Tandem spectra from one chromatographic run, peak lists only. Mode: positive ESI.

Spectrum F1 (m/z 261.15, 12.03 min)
148.95	100
149.41	7
217.82	74
218.25	4

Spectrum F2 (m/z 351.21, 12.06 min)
127.22	80
127.62	17
131.20	7
133.17	24
133.53	3
135.19	24
139.32	10
143.07	25
170.94	18
174.85	12
175.24	5
176.73	4
201.09	76
201.54	6
221.19	11
245.03	15
263.14	51
263.56	4
332.34	6
333.19	100
333.57	14

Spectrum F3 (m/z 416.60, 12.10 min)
205.07	9
283.14	2
293.02	4
371.20	39
371.61	5
372.21	9
381.18	12
382.22	4
399.21	100
399.60	16
400.16	18
400.53	3

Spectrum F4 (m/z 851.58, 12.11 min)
248.98	7
250.99	4
266.99	2
269.08	4
276.96	2
295.05	100
295.46	12
296.06	13
313.08	22
313.49	3
319.04	17
319.45	2
341.02	3
451.07	5
469.04	3
515.08	3
631.16	6
659.10	2
671.16	21
671.56	3
672.16	4
689.21	3

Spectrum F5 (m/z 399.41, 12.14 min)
133.19	39
133.69	4
143.09	4
175.12	4
177.10	37
177.53	4
187.10	11
205.05	28
205.45	4
221.10	12
231.04	3
239.08	4
249.04	10
265.16	9
283.13	29
293.08	15
355.24	3
363.19	3
371.19	100
371.59	12
372.28	13
381.17	24

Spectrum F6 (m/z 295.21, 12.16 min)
220.90	14
233.20	6
249.05	30
249.47	3
267.05	44
267.46	5
268.07	14
276.91	5
284.86	33
285.24	6
285.94	7
295.03	100
295.41	14

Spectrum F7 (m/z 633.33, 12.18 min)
295.08	2
313.10	3
325.02	6
331.08	100
331.54	10
332.05	11
487.07	13
488.15	3
633.12	10

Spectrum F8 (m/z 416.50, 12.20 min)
205.10	4
248.97	2
255.08	6
293.10	2
353.12	3
371.27	14
372.25	4
381.09	5
382.19	3
396.86	2
399.22	100
399.67	11
400.21	12

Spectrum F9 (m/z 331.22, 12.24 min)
127.32	19
167.07	12
169.20	5
185.05	74
185.52	5
187.07	53
187.32	7
187.60	3
229.00	100
229.47	6
243.01	94
243.47	7
284.82	14
313.09	70
313.33	7
313.56	4
331.16	60
331.48	6

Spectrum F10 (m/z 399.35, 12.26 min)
133.14	16
177.17	21
177.48	6
180.94	8
203.07	8
204.96	18
205.95	5
222.82	5
239.19	4
265.07	7
275.07	6
283.06	49
293.06	7
309.20	5
310.20	4
323.07	5
337.25	13
362.95	5
371.21	100
371.63	11
381.11	24
382.22	9

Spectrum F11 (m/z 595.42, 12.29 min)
287.01	29
287.46	2
288.04	6
449.09	100
449.54	11
450.09	16
577.19	3

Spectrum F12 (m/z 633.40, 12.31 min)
324.97	11
331.11	100
331.55	15
332.05	19
388.20	4
396.98	9
440.89	7
453.04	4
470.12	7
487.05	19
488.01	4
524.18	9
540.82	4
581.08	4
595.02	4
596.98	9
608.58	4
614.00	4
615.06	9
615.94	6
624.58	4
633.20	16

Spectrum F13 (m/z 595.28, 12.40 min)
287.00	32
287.36	4
287.93	5
317.84	4
340.95	7
380.95	3
407.07	4
433.08	3
449.07	100
449.48	12
450.09	11
455.17	5
461.95	4
467.22	4
498.57	3
536.22	3
541.10	4
554.44	3
559.04	4
577.23	9
582.57	7
586.25	4

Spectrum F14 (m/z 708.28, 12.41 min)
295.02	3
323.06	17
324.09	4
337.07	6
341.08	3
355.10	5
497.06	5
511.16	6
515.11	32
515.52	4
516.13	6
673.20	100
673.59	14
689.24	2
691.18	70
691.55	12

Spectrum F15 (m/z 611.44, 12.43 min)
294.95	3
303.01	100
303.42	17
303.92	4
379.07	4
451.20	4
465.11	26
465.53	3
491.11	3
492.19	4
514.95	6
543.57	6
551.20	5
552.70	7
554.95	3
576.20	3
581.20	4
586.90	5
589.70	3
593.34	9
594.20	6
601.98	7

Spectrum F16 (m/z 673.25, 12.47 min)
237.17	21
294.95	18
312.96	37
313.20	4
313.47	3
319.16	29
319.63	2
325.07	7
337.17	3
370.95	23
493.17	100
493.56	14
655.21	19

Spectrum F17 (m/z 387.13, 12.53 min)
117.20	27
255.07	25
309.19	5
332.95	100
333.44	6
351.20	32
369.07	36
373.20	20

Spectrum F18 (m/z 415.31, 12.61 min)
205.11	16
209.04	11
233.07	10
257.20	12
267.20	17
269.97	14
283.05	19
289.17	22
315.32	13
337.14	38
337.97	14
341.07	13
367.04	100
368.06	23
371.22	12
379.10	67
396.07	15
397.15	48
398.08	19
399.27	45
406.08	14
415.20	13

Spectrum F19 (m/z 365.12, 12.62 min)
103.30	54
103.78	3
123.07	19
153.07	34
162.94	30
213.07	69
213.57	3
245.20	12
274.20	47
274.67	3
292.07	21
305.94	19
306.82	25
310.82	11
317.94	11
324.80	2
347.10	100
347.56	7
358.07	25
363.45	74
365.07	75

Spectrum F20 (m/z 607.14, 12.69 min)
271.03	24
283.01	32
295.00	39
313.03	37
336.98	22
337.95	19
365.07	10
367.11	63
377.89	17
379.07	44
397.02	23
398.06	21
415.03	13
524.95	10
527.83	11
541.08	28
560.01	24
560.94	14
571.13	30
588.02	20
589.17	100
589.53	23

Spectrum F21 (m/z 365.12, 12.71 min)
123.34	11
166.19	15
188.95	33
198.32	16
198.82	20
202.82	16
203.32	11
210.82	16
245.19	15
266.82	12
277.95	9
292.95	15
307.03	30
311.20	11
318.74	19
319.95	9
322.82	10
329.16	49
341.57	18
347.12	100
347.54	11
365.10	99

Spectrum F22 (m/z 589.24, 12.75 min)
234.95	7
282.94	8
309.20	9
337.01	35
349.10	100
349.57	7
367.00	34
379.08	32
397.05	29
411.20	19
415.20	26
445.07	13
511.07	36
516.32	15
525.07	12
541.10	37
542.33	10
568.95	19
569.95	24
571.14	71
571.55	7
572.20	13

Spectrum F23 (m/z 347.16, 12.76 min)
267.20	91
267.68	5
275.94	41
300.47	40
301.18	21
311.07	100
311.53	5
329.20	23
329.94	30
335.82	11

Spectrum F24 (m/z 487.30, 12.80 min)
185.04	95
185.53	7
185.95	5
294.90	4
323.98	5
325.02	100
325.46	9
326.04	9
327.19	2
404.32	3
458.95	2
487.07	55
487.48	6

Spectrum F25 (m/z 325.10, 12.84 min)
151.95	85
152.43	6
179.07	48
267.07	100
267.55	5
324.81	51

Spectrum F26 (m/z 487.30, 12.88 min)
185.02	94
185.47	10
186.03	17
192.07	2
243.07	4
281.07	2
295.04	5
297.19	6
325.01	100
325.60	7
325.96	5
340.32	2
394.97	5
400.20	3
403.07	6
412.07	2
413.20	4
455.95	4
459.20	3
487.00	78
487.44	8

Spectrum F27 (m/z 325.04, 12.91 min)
162.88	3
307.00	2
324.97	100
325.41	5

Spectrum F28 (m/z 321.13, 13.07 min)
208.95	1
220.95	1
237.09	5
237.92	1
265.00	29
265.47	2
265.95	2
274.96	21
275.45	1
283.32	1
291.95	4
293.02	32
293.62	2
293.97	2
311.01	23
311.54	2
321.00	100
321.47	10

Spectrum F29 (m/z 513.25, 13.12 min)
321.02	100
321.48	9
322.01	12
339.03	12
340.06	3
356.08	2
467.14	3
494.21	2
495.13	4

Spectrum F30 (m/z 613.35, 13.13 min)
283.14	9
327.20	9
366.98	10
415.10	64
468.07	8
487.07	7
492.11	44
493.08	21
516.08	16
517.12	8
527.17	9
546.14	44
547.05	18
554.18	11
558.17	15
559.13	13
563.45	10
576.06	34
577.44	9
594.15	100
595.17	45
596.09	11

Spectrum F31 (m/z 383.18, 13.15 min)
145.15	4
163.04	100
163.46	10
168.95	2
201.07	2
208.99	8
223.01	5
247.07	5
261.14	3
263.07	4
279.07	3
281.82	3
297.19	3
309.72	2
321.20	4
346.20	2
347.10	4
355.07	4
363.95	6
364.94	11
373.17	5
383.15	19

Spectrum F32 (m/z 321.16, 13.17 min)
264.99	26
265.45	2
274.91	2
276.07	7
291.99	9
292.98	25
293.95	8
294.27	3
301.95	3
304.07	3
310.94	8
321.02	100
321.46	12

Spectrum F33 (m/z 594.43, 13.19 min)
295.07	22
302.69	20
306.95	38
333.07	12
337.00	47
389.07	19
415.12	57
447.07	13
449.20	21
487.20	9
497.95	15
514.95	12
516.12	36
517.43	47
528.07	32
545.96	51
547.12	44
549.29	57
557.98	100
558.31	22
559.07	17
577.20	36

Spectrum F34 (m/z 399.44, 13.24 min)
133.20	61
143.23	54
151.19	27
177.08	29
181.07	23
187.07	23
195.05	46
208.98	26
231.02	41
239.05	26
249.10	51
267.05	44
293.10	100
311.05	20
324.04	30
337.20	22
340.96	23
355.20	42
363.16	38
380.17	35
381.17	71
382.27	37

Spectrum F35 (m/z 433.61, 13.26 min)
211.03	4
267.99	4
271.03	27
283.08	7
313.06	25
319.15	5
329.19	5
337.09	28
338.07	6
367.08	56
367.58	6
368.10	19
377.18	8
379.10	25
380.04	5
397.02	28
397.45	5
398.05	8
415.13	100
415.49	18
416.18	33
416.52	5

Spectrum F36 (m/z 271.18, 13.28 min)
113.53	2
120.42	2
123.23	4
134.07	4
137.20	2
159.95	1
173.07	2
175.07	2
195.07	3
196.98	9
210.94	5
224.11	2
225.07	2
226.94	2
230.07	4
233.95	2
249.08	1
250.94	3
252.04	21
253.06	13
271.02	100
271.44	15

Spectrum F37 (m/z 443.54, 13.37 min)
133.22	83
133.63	16
143.18	43
177.07	16
187.05	24
195.08	19
221.12	26
231.10	32
239.09	100
240.06	14
283.22	17
293.09	70
337.23	95
355.22	31
381.17	42
399.17	16
409.20	15
412.09	14
425.26	45
426.20	23
427.21	34
427.62	16

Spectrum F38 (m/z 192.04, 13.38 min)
133.15	3
147.18	1
149.19	1
163.12	2
173.20	1
192.10	100

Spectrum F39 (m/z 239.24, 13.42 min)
89.45	40
89.90	4
90.57	26
133.25	100
133.69	9
181.95	20
221.07	38
221.82	18

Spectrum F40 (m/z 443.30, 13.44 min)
133.20	100
133.60	13
143.18	39
150.97	13
177.07	59
187.13	58
195.08	49
205.03	32
221.03	24
231.04	22
239.10	50
249.11	40
278.97	19
293.14	72
337.27	44
355.12	16
381.24	47
399.14	49
407.19	14
415.20	15
425.24	91
425.59	14

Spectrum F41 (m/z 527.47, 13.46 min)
215.82	1
226.95	1
231.15	2
233.01	1
261.15	1
275.01	7
276.07	2
317.08	1
335.10	2
395.15	12
395.54	2
396.19	2
437.18	22
437.61	2
438.29	3
497.39	2
507.96	2
509.16	1
509.68	1
524.82	1
527.22	100
527.62	14

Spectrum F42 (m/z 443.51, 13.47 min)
133.19	100
143.18	31
151.12	13
177.08	77
187.09	33
195.02	45
205.09	12
221.14	15
231.06	91
249.10	53
275.10	19
283.18	14
293.19	33
294.31	13
337.11	32
355.27	23
381.30	20
399.24	14
409.09	12
425.23	61
426.25	13
427.37	14

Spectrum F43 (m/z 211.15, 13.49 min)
109.33	5
115.19	2
119.26	33
119.75	6
133.28	4
135.27	12
135.79	3
137.32	5
147.12	7
165.13	8
166.02	3
174.11	3
175.08	60
175.50	8
175.95	3
183.07	2
192.04	5
193.12	100
193.57	11
194.27	3
211.03	39

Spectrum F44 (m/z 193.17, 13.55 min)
109.30	100
109.56	21
121.31	94
121.79	7
151.70	78
165.06	21
175.07	81

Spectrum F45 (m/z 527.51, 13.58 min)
180.07	5
244.95	8
275.00	13
275.89	12
323.00	5
324.99	5
335.05	6
365.13	8
372.31	5
395.17	12
396.26	7
399.06	8
433.10	5
437.18	25
438.13	8
455.07	7
489.93	6
508.30	28
508.62	6
509.20	13
527.30	100
527.72	11

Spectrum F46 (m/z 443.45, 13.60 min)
133.18	50
143.28	39
151.11	12
177.18	32
187.06	26
195.14	36
205.06	13
231.09	61
239.04	20
249.15	24
275.11	15
283.12	26
293.21	100
293.60	13
294.13	16
295.22	13
337.18	64
355.25	36
381.19	18
399.20	18
407.12	14
425.28	34

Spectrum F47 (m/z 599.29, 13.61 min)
191.08	9
205.07	14
235.04	11
265.02	55
266.04	13
301.05	46
325.03	12
343.08	100
343.49	13
367.15	17
401.12	11
429.08	15
435.04	12
447.03	11
453.09	76
453.50	8
477.08	22
495.10	29
518.96	6
545.13	23
563.14	14
581.10	18

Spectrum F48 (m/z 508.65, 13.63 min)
243.07	18
244.54	2
370.07	18
371.19	10
427.21	27
427.67	2
451.82	25
461.19	7
508.28	100
508.76	5

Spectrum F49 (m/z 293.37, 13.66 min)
133.07	38
143.07	50
174.95	66
205.07	91
205.50	4
231.07	100
231.53	8

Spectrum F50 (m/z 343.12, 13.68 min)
165.07	18
190.94	100
191.24	11
191.44	5
203.03	22
203.32	4
206.94	6
232.93	52
233.39	4
325.06	14

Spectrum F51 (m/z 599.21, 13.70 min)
205.01	20
265.07	44
301.14	35
324.97	20
343.09	59
415.06	19
416.07	25
416.99	30
429.12	19
437.09	24
447.14	20
453.04	100
477.10	20
478.02	22
495.11	28
502.14	17
545.11	27
563.11	23
575.17	19
580.24	33
581.19	50
582.14	25

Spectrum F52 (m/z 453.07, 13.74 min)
191.17	43
191.65	2
312.99	63
313.44	5
326.95	4
343.11	100
343.56	8

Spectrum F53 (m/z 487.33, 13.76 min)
177.01	100
187.11	19
195.07	46
220.96	21
231.13	27
239.07	10
275.23	18
283.14	50
293.20	22
327.07	20
337.22	28
351.07	10
355.19	11
381.18	47
383.07	12
399.29	13
425.24	51
441.32	11
443.32	11
444.29	14
469.29	86
469.68	13

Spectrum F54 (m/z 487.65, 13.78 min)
177.06	62
187.04	15
187.96	19
195.04	38
221.00	22
231.02	20
239.14	26
249.02	18
250.02	18
266.98	50
275.17	28
283.04	19
293.10	49
294.18	15
295.07	100
296.04	49
337.20	54
381.17	25
437.58	15
453.20	17
469.33	75
471.21	52

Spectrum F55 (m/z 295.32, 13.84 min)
133.20	26
137.07	29
137.54	2
178.06	9
179.94	36
194.92	5
197.92	3
249.04	63
250.00	100
250.44	7
266.95	57
267.41	3
268.07	41
268.54	3
278.20	7
279.19	48
279.66	3

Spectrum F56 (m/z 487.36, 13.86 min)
133.32	11
143.20	20
177.12	75
187.06	55
195.09	37
205.17	15
221.03	31
231.07	76
239.09	97
249.13	59
275.08	28
283.20	14
293.14	43
309.07	11
319.22	15
337.25	49
381.26	58
399.21	62
425.28	41
443.21	54
469.24	100
469.63	17

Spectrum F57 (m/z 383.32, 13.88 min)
117.23	2
145.10	5
163.03	100
163.45	13
163.99	12
221.07	4
365.12	6
366.12	2

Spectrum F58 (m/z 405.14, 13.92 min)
151.19	5
201.19	4
225.07	3
255.32	6
331.07	27
358.95	4
377.06	100
377.52	8
405.18	54

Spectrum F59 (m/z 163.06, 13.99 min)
131.32	1
144.07	1
145.24	6
146.05	2
163.06	100

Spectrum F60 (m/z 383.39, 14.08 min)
125.20	2
135.30	3
145.07	12
163.03	100
163.46	10
181.09	3
223.09	5
337.12	2
365.17	16
383.14	13

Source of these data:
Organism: Heteropterys umbellata
Instrument: Amazon SL (Bruker Daltonics amaZon series)
Study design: Leaf extracts of Heteropterys umbellata (Malpighiaceae) collected in two Brazilian states were profiled by untargeted LC-MS/MS. The design allows comparing plants from the two collection sites.
Setting: Sao , Brazil
Method: LC-MS/MS positive ESI, C18, ion trap
Extract: ethanol-water (4:1)
Material: leaves
Project: Heteropterys umbellata (Malpighiaceae) plant extracts
Keywords: Malpighiaceae, Plants, Untargeted
MassIVE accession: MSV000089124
